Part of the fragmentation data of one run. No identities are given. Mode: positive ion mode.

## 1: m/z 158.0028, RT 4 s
125.0024 [999], 97.0077 [445], 106.9919 [283], 78.9969 [68]

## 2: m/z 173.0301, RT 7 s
150.0143 [999], 122.0192 [635], 149.9406 [619], 90.9034 [293], 99.0034 [188], 132.0034 [157], 131.9296 [145], 167.9508 [49]

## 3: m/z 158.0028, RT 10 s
125.0024 [999], 97.0077 [429], 106.9919 [285], 78.9969 [72]

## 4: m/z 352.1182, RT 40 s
329.1029 [999], 84.9597 [946], 301.1073 [659], 347.1129 [514], 319.1181 [337], 102.9704 [196], 311.0931 [158], 283.0965 [113], 120.9808 [95], 265.0856 [72], 125.9861 [52], 352.1144 [50], 214.0762 [44], 285.0902 [41]

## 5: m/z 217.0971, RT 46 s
100.0394 [999], 175.0866 [664], 118.0650 [458], 157.0760 [354], 72.0444 [295], 130.0651 [252], 158.0602 [248], 196.0620 [54], 199.0856 [52], 171.0914 [52]

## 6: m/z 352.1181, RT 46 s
329.1033 [999], 84.9597 [926], 301.1074 [650], 347.1127 [506], 319.1179 [310], 102.9703 [207], 311.0935 [145], 283.0966 [115], 120.9808 [89], 285.0895 [74], 265.0857 [62], 352.1162 [56], 214.0749 [42]

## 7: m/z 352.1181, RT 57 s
329.1032 [999], 84.9597 [960], 301.1073 [734], 347.1128 [488], 319.1178 [361], 102.9703 [234], 311.0939 [178], 283.0967 [155], 120.9808 [94], 352.1183 [70], 285.0900 [70], 265.0849 [62], 125.9859 [46], 214.0751 [44], 143.9970 [44]

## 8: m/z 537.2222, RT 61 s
329.1023 [999], 301.1071 [677], 84.9597 [295], 347.1127 [275], 311.0912 [214], 319.1179 [206], 283.0960 [151], 265.0849 [72], 102.9703 [68], 352.1186 [48], 214.0750 [48], 125.9863 [41]

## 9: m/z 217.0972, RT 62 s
100.0393 [999], 175.0865 [646], 118.0650 [448], 157.0760 [399], 72.0444 [310], 130.0650 [293], 158.0600 [252], 171.0916 [61], 199.0860 [52], 129.0699 [46], 144.0812 [44], 91.0543 [40]

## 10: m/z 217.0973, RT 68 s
100.0393 [999], 175.0865 [609], 118.0650 [452], 157.0760 [388], 72.0444 [292], 130.0650 [273], 158.0601 [263], 196.0621 [100], 149.0120 [66], 120.0806 [61], 171.0914 [47], 199.0866 [44], 91.0542 [42], 56.9650 [41], 121.0648 [40]

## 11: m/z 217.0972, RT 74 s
100.0394 [999], 175.0865 [592], 118.0651 [435], 157.0761 [382], 72.0444 [311], 130.0650 [281], 158.0602 [229], 149.0122 [90], 196.0622 [83], 97.0761 [68], 121.0648 [60], 171.0912 [50], 120.0808 [47], 205.0676 [47], 56.9650 [46], 199.0851 [45], 91.0542 [42], 129.0695 [41]

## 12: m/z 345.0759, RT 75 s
335.0917 [999], 317.0826 [997], 345.0762 [170], 299.0701 [122], 84.9598 [68]

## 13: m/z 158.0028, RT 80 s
125.0024 [999], 97.0077 [461], 106.9919 [271], 78.9970 [64], 98.0601 [50]

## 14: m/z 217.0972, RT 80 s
100.0393 [999], 175.0865 [682], 118.0650 [451], 157.0760 [384], 72.0444 [291], 130.0650 [279], 158.0602 [257], 196.0623 [101], 120.0805 [81], 149.0122 [72], 56.9650 [58], 171.0918 [57], 199.0858 [53], 129.0695 [45], 205.0682 [44], 91.0542 [42]

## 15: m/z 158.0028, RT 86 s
125.0024 [999], 97.0077 [477], 106.9919 [292], 78.9969 [64], 98.0602 [54]

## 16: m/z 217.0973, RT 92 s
100.0393 [999], 175.0865 [639], 118.0650 [446], 157.0761 [382], 72.0444 [295], 130.0651 [290], 158.0601 [233], 196.0623 [154], 91.0543 [101], 120.0807 [95], 149.0122 [72], 205.0681 [70], 171.0913 [63], 168.0492 [62], 177.0545 [56], 56.9651 [51], 129.0697 [50], 199.0863 [48]

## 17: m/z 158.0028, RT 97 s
125.0024 [999], 97.0076 [450], 106.9919 [280], 78.9969 [69]

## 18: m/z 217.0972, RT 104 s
100.0393 [999], 175.0864 [622], 118.0650 [431], 157.0760 [365], 72.0443 [295], 130.0650 [276], 158.0601 [250], 171.0915 [53], 199.0860 [51]

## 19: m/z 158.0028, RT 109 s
125.0024 [999], 97.0076 [448], 106.9919 [276], 78.9969 [64]

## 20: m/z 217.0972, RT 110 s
100.0393 [999], 175.0865 [586], 118.0650 [418], 157.0760 [352], 72.0444 [301], 130.0650 [273], 158.0601 [254], 171.0913 [69], 199.0858 [52]

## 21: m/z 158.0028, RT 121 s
125.0024 [999], 97.0076 [462], 106.9919 [292], 78.9969 [69]

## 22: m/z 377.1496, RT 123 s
313.1071 [999], 84.9597 [789], 331.1182 [647], 285.1120 [245], 303.1224 [221], 216.0878 [111], 102.9703 [102], 149.0122 [93], 295.0959 [92], 336.1241 [51], 120.9805 [48], 267.1057 [40]

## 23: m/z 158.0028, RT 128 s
125.0024 [999], 97.0076 [446], 106.9919 [290], 78.9969 [61]

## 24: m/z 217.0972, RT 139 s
100.0393 [999], 175.0864 [689], 118.0649 [492], 157.0760 [432], 72.0444 [346], 130.0650 [318], 158.0601 [264], 129.0699 [65], 171.0917 [62], 199.0854 [60], 167.0697 [59], 139.0755 [44], 172.1117 [44], 125.0598 [40]

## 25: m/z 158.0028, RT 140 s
125.0024 [999], 97.0076 [465], 106.9919 [277], 78.9969 [67]

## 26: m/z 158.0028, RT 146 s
125.0024 [999], 97.0076 [433], 106.9919 [276], 78.9969 [75]

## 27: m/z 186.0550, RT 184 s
159.0559 [999], 68.9490 [857], 81.0699 [765], 138.0809 [718], 158.0804 [610], 86.0964 [537], 57.0701 [516], 108.0892 [511], 126.1000 [477], 87.0999 [475], 131.0603 [380], 55.0545 [371], 186.0590 [367], 158.1372 [365], 113.1156 [347], 104.0496 [325], 154.0954 [321], 63.0269 [320], 67.0547 [316], 69.0702 [314], 56.9653 [297]

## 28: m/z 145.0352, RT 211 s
122.0191 [999], 121.9660 [718], 62.9292 [169], 145.0354 [165], 97.0077 [107], 103.9554 [49], 140.0297 [46]

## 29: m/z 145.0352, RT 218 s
122.0191 [999], 121.9661 [725], 145.0354 [194], 62.9292 [169], 97.0076 [102], 103.9553 [61]

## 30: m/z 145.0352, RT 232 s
122.0191 [999], 121.9660 [604], 62.9292 [176], 145.0354 [164], 97.0075 [111], 140.0300 [44]

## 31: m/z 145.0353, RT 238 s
122.0192 [999], 121.9661 [607], 145.0353 [167], 62.9293 [146], 97.0077 [75], 140.0296 [46], 103.9556 [41]

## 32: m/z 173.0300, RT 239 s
150.0142 [999], 122.0191 [683], 132.0034 [180], 99.0033 [172], 173.0300 [158], 149.9405 [155], 145.0352 [72], 90.9033 [72], 131.0854 [53]

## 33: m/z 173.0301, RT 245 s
150.0143 [999], 122.0192 [703], 99.0033 [181], 132.0034 [160], 173.0302 [159], 149.9405 [136], 90.9033 [78], 145.0354 [69]

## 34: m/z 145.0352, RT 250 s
122.0192 [999], 121.9662 [741], 62.9293 [219], 145.0355 [154], 97.0079 [106], 140.0298 [58]

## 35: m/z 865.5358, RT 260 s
80.9479 [999], 473.2408 [598], 437.2640 [377]

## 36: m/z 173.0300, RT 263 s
150.0143 [999], 122.0192 [664], 99.0033 [183], 173.0301 [179], 132.0035 [160], 149.9406 [139], 145.0353 [77], 90.9033 [69]

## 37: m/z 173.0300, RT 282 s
150.0143 [999], 122.0192 [688], 99.0033 [190], 132.0035 [166], 173.0302 [159], 149.9406 [110], 145.0353 [89], 90.9034 [52]

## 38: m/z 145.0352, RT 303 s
122.0191 [999], 121.9660 [585], 145.0353 [149], 62.9292 [117], 97.0076 [109], 140.0296 [53]

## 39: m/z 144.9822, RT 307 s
122.0192 [999], 121.9661 [571], 62.9292 [142], 144.9825 [115], 97.0077 [88], 140.0295 [49]

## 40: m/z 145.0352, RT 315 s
122.0191 [999], 121.9661 [585], 145.0352 [161], 62.9293 [141], 97.0077 [92], 140.0299 [74]

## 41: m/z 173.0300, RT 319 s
150.0143 [999], 122.0191 [679], 173.0302 [183], 99.0033 [170], 132.0034 [165], 149.9406 [148], 145.0354 [91], 90.9033 [84], 131.9297 [45]

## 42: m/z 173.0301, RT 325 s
150.0143 [999], 122.0191 [682], 173.0302 [188], 99.0033 [185], 132.0034 [166], 149.9405 [153], 145.0353 [92], 90.9033 [85], 131.9295 [42]

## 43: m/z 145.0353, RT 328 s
122.0192 [999], 121.9661 [682], 145.0354 [167], 62.9292 [154], 97.0077 [94], 140.0297 [50]

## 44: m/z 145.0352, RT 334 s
122.0192 [999], 121.9661 [722], 62.9292 [178], 145.0355 [157], 97.0076 [79], 140.0299 [77], 103.9557 [51]

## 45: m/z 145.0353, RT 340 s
122.0191 [999], 121.9661 [775], 62.9292 [230], 145.0354 [194], 97.0076 [74], 140.0296 [57], 103.9552 [55]

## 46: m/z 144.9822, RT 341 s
122.0192 [999], 121.9661 [875], 62.9292 [203], 144.9823 [201], 97.0076 [100], 103.9554 [74], 140.0299 [61]

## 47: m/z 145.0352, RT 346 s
122.0191 [999], 121.9661 [921], 62.9292 [261], 145.0353 [214], 97.0078 [121], 103.9556 [64], 140.0296 [55]

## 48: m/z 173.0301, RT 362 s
150.0143 [999], 122.0192 [720], 173.0301 [209], 99.0033 [197], 149.9406 [194], 132.0034 [184], 145.0355 [100], 90.9034 [89], 131.9297 [48]

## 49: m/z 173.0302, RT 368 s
150.0144 [999], 122.0193 [698], 173.0303 [228], 132.0035 [181], 99.0034 [178], 149.9406 [178], 145.0354 [94], 90.9034 [92], 131.9299 [56]

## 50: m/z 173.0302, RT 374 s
150.0144 [999], 122.0193 [706], 173.0303 [224], 149.9406 [203], 99.0034 [193], 132.0036 [171], 90.9034 [97], 145.0356 [96], 131.9296 [56]

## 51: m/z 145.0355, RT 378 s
121.9663 [999], 122.0194 [762], 62.9293 [271], 145.0359 [136], 97.0079 [73], 103.9558 [71], 140.0302 [56]

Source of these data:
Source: Labrenzia alba
Instrument: Q Exactive Plus
Study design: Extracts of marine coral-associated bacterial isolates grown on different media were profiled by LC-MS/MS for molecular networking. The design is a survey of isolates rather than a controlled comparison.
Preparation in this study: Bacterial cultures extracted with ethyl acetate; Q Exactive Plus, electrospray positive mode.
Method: Q Exactive Plus, positive ESI
Material: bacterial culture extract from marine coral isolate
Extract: ethyl acetate
Data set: 18 Bacterial Strains 03092020
Repository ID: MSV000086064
